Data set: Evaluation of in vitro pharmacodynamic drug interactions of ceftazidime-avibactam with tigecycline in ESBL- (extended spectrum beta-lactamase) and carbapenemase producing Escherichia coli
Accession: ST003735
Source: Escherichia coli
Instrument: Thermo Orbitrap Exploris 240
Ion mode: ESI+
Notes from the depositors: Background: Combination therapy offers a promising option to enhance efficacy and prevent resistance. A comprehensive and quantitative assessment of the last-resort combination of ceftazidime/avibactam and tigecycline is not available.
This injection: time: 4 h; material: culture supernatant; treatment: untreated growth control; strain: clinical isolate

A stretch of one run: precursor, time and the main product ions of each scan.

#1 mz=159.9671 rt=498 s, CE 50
mass/charge = 51.937 90.977 91.980
relative abundance = 549 999 814

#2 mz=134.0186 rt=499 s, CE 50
mass/charge = 44.033 48.643 64.183 94.720 94.727 94.828
relative abundance = 879 900 808 999 953 889

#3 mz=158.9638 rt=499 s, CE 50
mass/charge = 90.977 91.161 119.709
relative abundance = 999 21 20

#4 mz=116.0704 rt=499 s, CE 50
mass/charge = 70.065 116.071
relative abundance = 999 206

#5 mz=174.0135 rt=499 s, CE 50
mass/charge = 61.124 70.722 89.955 174.013
relative abundance = 776 763 846 999

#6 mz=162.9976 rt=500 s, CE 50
mass/charge = 57.874 60.937 62.982 82.906 92.215
relative abundance = 413 431 999 352 428

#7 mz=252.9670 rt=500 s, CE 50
mass/charge = 148.177 184.980 202.197 204.167
relative abundance = 224 999 177 177

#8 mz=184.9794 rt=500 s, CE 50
mass/charge = 58.794 62.982 100.038 120.823 184.979
relative abundance = 678 860 919 767 999

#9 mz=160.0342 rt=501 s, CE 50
mass/charge = 47.618 48.799 90.977 106.037 160.034
relative abundance = 116 105 123 108 999

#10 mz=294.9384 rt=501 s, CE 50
mass/charge = 59.832 90.977 228.417
relative abundance = 44 135 999

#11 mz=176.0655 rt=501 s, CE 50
mass/charge = 141.218 152.797 176.066
relative abundance = 372 347 999

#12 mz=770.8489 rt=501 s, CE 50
mass/charge = 80.948 82.944 100.940 256.821 286.843 288.921 369.820 566.796 567.827
relative abundance = 999 275 177 199 157 158 160 188 165

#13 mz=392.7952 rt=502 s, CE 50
mass/charge = 62.161 70.762 80.948 82.945 90.977 94.468 94.664 221.337 228.403 228.434
relative abundance = 32 32 999 342 52 30 35 36 108 58

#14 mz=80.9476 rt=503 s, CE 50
mass/charge = 59.855 73.573 80.948
relative abundance = 11 13 999

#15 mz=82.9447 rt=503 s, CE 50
mass/charge = 76.074 82.945
relative abundance = 18 999

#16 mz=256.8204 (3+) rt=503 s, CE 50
mass/charge = 80.948 82.945 98.060 98.097 121.475 126.338 140.904 141.391 144.372 188.279 228.398 228.429 346.307 724.968
relative abundance = 999 308 41 61 32 35 32 29 37 34 70 150 31 38

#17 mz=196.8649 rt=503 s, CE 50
mass/charge = 69.346 70.065 73.297 80.948 104.286 111.726 124.633 130.027 133.277 179.660
relative abundance = 54 86 47 999 53 51 47 54 56 50

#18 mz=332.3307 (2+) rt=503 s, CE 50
mass/charge = 78.361 80.948 89.009 91.054 142.725 228.423 240.269 252.597 275.713 280.174 332.330
relative abundance = 70 482 68 999 74 311 280 72 69 62 477

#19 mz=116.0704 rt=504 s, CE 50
mass/charge = 70.065 116.070
relative abundance = 999 212

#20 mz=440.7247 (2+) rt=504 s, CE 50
mass/charge = 149.215 227.618 228.405 228.437 245.113 599.871
relative abundance = 121 143 999 601 223 123

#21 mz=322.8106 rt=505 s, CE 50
mass/charge = 52.824 58.031 80.948 152.803 228.413
relative abundance = 210 232 999 248 911

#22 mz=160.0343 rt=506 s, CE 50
mass/charge = 42.840 45.537 52.508 56.823 59.506 121.719 131.304 138.244 160.035
relative abundance = 242 238 334 265 243 259 250 255 999

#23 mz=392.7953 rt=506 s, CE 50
mass/charge = 54.434 58.167 73.128 74.310 80.948 82.945 90.806 98.555 116.040 228.402 228.434 372.578
relative abundance = 108 109 114 111 999 227 106 125 111 448 369 130

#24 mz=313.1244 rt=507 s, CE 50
mass/charge = 62.982 80.948 232.080 298.802 313.122
relative abundance = 569 380 332 153 999

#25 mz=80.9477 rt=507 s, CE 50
mass/charge = 49.579 51.460 52.062 77.181 80.948
relative abundance = 12 13 12 18 999

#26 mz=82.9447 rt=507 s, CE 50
mass/charge = 42.034 45.284 52.460 82.945
relative abundance = 51 40 40 999

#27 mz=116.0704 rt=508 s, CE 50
mass/charge = 70.065 116.071
relative abundance = 999 213

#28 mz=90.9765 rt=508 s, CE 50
mass/charge = 48.459 48.516 58.761
relative abundance = 777 800 999

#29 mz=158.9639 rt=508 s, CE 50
mass/charge = 45.333 54.587 54.822 65.069 90.977 94.630 97.945
relative abundance = 157 152 172 148 999 178 142

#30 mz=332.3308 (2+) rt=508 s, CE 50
mass/charge = 87.964 91.054 94.644 108.025 125.750 149.946 207.665 228.424 235.622 240.268 287.117 332.331 466.649
relative abundance = 27 999 30 24 25 27 32 222 30 275 27 593 25

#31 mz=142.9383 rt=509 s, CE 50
mass/charge = 45.891 86.097 96.935
relative abundance = 859 999 966

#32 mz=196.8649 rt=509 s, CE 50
mass/charge = 70.065 80.948 84.045 98.061 153.954
relative abundance = 952 612 855 999 471

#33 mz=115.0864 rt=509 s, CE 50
mass/charge = 47.164 47.447 64.825 70.065 93.825 107.096 109.749 115.087
relative abundance = 22 21 22 999 27 22 24 86

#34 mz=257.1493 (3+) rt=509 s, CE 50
mass/charge = 84.081 97.077 98.060 98.097 129.102 192.945 228.418 233.461 670.698 673.050
relative abundance = 188 72 257 579 95 80 999 89 86 80

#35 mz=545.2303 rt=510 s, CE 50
mass/charge = 85.908 104.011 219.920 406.208 545.231
relative abundance = 174 201 180 395 999

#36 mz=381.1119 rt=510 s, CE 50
mass/charge = 62.982 93.893 230.782 268.165 313.074 313.125
relative abundance = 217 129 114 318 308 999

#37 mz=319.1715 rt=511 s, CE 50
mass/charge = 54.233 64.632 103.712 127.715 144.063 228.415 231.035 319.172
relative abundance = 226 239 232 238 234 999 255 956

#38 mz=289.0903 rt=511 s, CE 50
mass/charge = 63.071 65.074 129.154 289.092
relative abundance = 446 427 412 999

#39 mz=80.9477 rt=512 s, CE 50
mass/charge = 42.422 48.515 54.034 54.090 80.948
relative abundance = 213 167 284 167 999

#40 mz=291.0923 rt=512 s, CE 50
mass/charge = 98.060 98.096 110.071 132.054 133.037 154.083 164.920 176.066 178.058
relative abundance = 28 123 30 48 65 153 75 327 999

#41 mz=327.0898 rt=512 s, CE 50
mass/charge = 62.982 68.979 195.996 244.896 327.090
relative abundance = 768 217 519 257 999

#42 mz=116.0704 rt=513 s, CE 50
mass/charge = 70.065 116.070
relative abundance = 999 211

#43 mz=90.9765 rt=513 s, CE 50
mass/charge = 55.309 82.344
relative abundance = 889 999

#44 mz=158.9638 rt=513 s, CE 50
mass/charge = 55.507 56.485 90.977 93.823 112.397 138.974
relative abundance = 403 440 999 442 400 421

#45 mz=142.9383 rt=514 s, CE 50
mass/charge = 44.049 51.975 70.065 72.081 86.096 95.126
relative abundance = 693 645 625 845 999 627

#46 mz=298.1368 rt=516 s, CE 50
mass/charge = 98.022 195.111 268.126 298.139
relative abundance = 154 280 246 999

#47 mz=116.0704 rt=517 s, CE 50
mass/charge = 70.065 116.070
relative abundance = 999 212

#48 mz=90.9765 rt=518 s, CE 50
mass/charge = 41.459 43.391 44.145 64.445 65.616 76.974
relative abundance = 883 999 815 787 784 811

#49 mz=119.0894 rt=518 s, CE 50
mass/charge = 41.922 73.084 91.054 103.054
relative abundance = 198 999 408 442

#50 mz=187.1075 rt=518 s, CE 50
mass/charge = 70.065 187.107
relative abundance = 999 39

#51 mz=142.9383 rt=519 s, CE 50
mass/charge = 49.781 69.010 72.081 94.372 117.317
relative abundance = 740 628 999 640 611

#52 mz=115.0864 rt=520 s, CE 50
mass/charge = 69.242 70.065 92.224 115.086
relative abundance = 21 999 21 45

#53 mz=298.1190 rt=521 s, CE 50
mass/charge = 85.962 93.870 98.998 117.954 125.828 234.121
relative abundance = 681 786 743 715 794 999

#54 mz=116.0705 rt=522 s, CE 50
mass/charge = 70.065 116.071
relative abundance = 999 216

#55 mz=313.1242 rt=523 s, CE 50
mass/charge = 52.484 53.401 57.428 71.389 94.646 133.911 141.439 199.325 216.722 228.403 228.432 302.873 313.125
relative abundance = 309 293 300 269 296 387 305 329 302 677 554 301 999

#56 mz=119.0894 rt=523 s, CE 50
mass/charge = 72.081 73.084 91.054 95.034 103.054
relative abundance = 506 999 391 275 562

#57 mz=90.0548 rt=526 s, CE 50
mass/charge = 44.049 90.055
relative abundance = 999 34

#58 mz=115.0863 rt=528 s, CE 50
mass/charge = 47.973 70.065 94.938 97.076 115.087
relative abundance = 21 999 21 32 88

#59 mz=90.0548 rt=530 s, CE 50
mass/charge = 44.049 90.055
relative abundance = 999 42

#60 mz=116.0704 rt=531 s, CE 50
mass/charge = 70.065 116.070
relative abundance = 999 212

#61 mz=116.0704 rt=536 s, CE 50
mass/charge = 70.065 116.070
relative abundance = 999 204

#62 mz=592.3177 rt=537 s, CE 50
mass/charge = 75.758 77.069 77.453 135.456 140.339 171.558 228.425 274.382 298.470 314.329
relative abundance = 212 250 243 207 220 229 999 255 244 235

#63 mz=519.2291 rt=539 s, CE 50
mass/charge = 65.440 73.058 100.593 228.370 228.421 228.476 287.684 363.202
relative abundance = 165 163 144 254 999 205 164 152

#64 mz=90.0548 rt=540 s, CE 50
mass/charge = 44.049 90.055
relative abundance = 999 37

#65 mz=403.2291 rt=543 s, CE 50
mass/charge = 62.982 70.065 72.081 160.069 190.092 220.938 283.124 403.230
relative abundance = 398 108 155 101 219 105 108 999

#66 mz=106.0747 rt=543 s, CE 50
mass/charge = 56.049 59.060 60.044 85.016
relative abundance = 999 522 182 134

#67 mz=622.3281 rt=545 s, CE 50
mass/charge = 70.065 103.594 104.149 119.969 228.399 228.431 250.281
relative abundance = 168 161 153 152 589 999 151

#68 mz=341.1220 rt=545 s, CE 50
mass/charge = 70.065 84.081 86.097 110.071 122.081
relative abundance = 999 765 352 645 483

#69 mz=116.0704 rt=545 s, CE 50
mass/charge = 70.065 116.070
relative abundance = 999 183

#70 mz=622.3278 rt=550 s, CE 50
mass/charge = 70.065 233.817 368.230 472.964
relative abundance = 999 558 569 541

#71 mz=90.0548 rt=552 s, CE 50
mass/charge = 44.049 90.055
relative abundance = 999 51

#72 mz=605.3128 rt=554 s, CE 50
mass/charge = 87.458 89.575 205.753 228.399 228.429
relative abundance = 189 180 227 445 999

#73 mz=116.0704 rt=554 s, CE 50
mass/charge = 70.065 116.070
relative abundance = 999 221

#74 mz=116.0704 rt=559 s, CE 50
mass/charge = 70.065 116.070
relative abundance = 999 211

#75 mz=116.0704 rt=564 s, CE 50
mass/charge = 70.065 116.070
relative abundance = 999 207

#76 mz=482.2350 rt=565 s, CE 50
mass/charge = 64.842 70.065 76.509 97.926 137.193 153.506 228.418 228.444 274.811 416.553
relative abundance = 70 78 69 82 78 73 999 93 78 71

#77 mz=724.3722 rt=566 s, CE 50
mass/charge = 93.781 115.087 156.882 228.358 228.414 228.467 228.513 724.372
relative abundance = 111 193 105 266 999 249 149 619

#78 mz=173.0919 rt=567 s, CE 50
mass/charge = 70.065 173.092
relative abundance = 999 38

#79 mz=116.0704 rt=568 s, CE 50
mass/charge = 70.065 116.070
relative abundance = 999 213

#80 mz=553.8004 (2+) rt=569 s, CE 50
mass/charge = 127.087 143.118 151.866 155.082 187.108 228.423 244.130 283.903 367.425 384.635 398.021 417.465 433.809 835.480
relative abundance = 250 358 125 183 246 999 121 111 121 108 108 107 112 234

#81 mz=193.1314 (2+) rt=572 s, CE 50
mass/charge = 50.324 52.643 55.577 60.056 70.065 86.096 116.070 158.093 175.119 228.400 228.432 253.892 271.176 288.203
relative abundance = 26 24 25 85 999 166 51 28 101 78 96 25 31 95

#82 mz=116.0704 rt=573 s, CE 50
mass/charge = 70.065 116.071
relative abundance = 999 213

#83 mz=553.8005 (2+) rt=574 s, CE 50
mass/charge = 115.087 127.087 143.118 155.082 187.108 228.418 563.947 659.612 834.544 835.478 920.484 936.490
relative abundance = 58 179 231 103 198 999 43 41 50 156 71 107

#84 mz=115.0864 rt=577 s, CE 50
mass/charge = 60.285 70.065 78.491 110.286 115.087
relative abundance = 25 999 21 23 86

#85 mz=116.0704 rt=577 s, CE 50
mass/charge = 70.065 116.070
relative abundance = 999 219

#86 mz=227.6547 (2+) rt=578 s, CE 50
mass/charge = 70.065 72.081 84.044 86.096 183.113 229.155
relative abundance = 999 76 75 21 42 34

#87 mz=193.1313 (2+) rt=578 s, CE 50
mass/charge = 59.728 60.056 70.065 73.763 86.096 91.054 110.072 116.070 119.049 136.076 158.093 175.118 228.417 288.203
relative abundance = 23 37 999 24 142 31 44 35 36 119 31 126 296 74

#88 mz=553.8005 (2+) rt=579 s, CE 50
mass/charge = 127.087 143.118 155.081 187.107 228.404 228.435 244.131 821.463 835.486 936.493
relative abundance = 557 646 370 667 999 571 269 328 319 504

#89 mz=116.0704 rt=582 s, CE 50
mass/charge = 70.065 116.070
relative abundance = 999 207

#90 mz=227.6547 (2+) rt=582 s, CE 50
mass/charge = 70.065 84.081 86.096 129.102 130.086 147.113 183.149 244.165
relative abundance = 999 156 62 42 55 52 78 65

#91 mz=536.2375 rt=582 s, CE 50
mass/charge = 70.065 84.081 159.124 404.174
relative abundance = 999 285 248 230
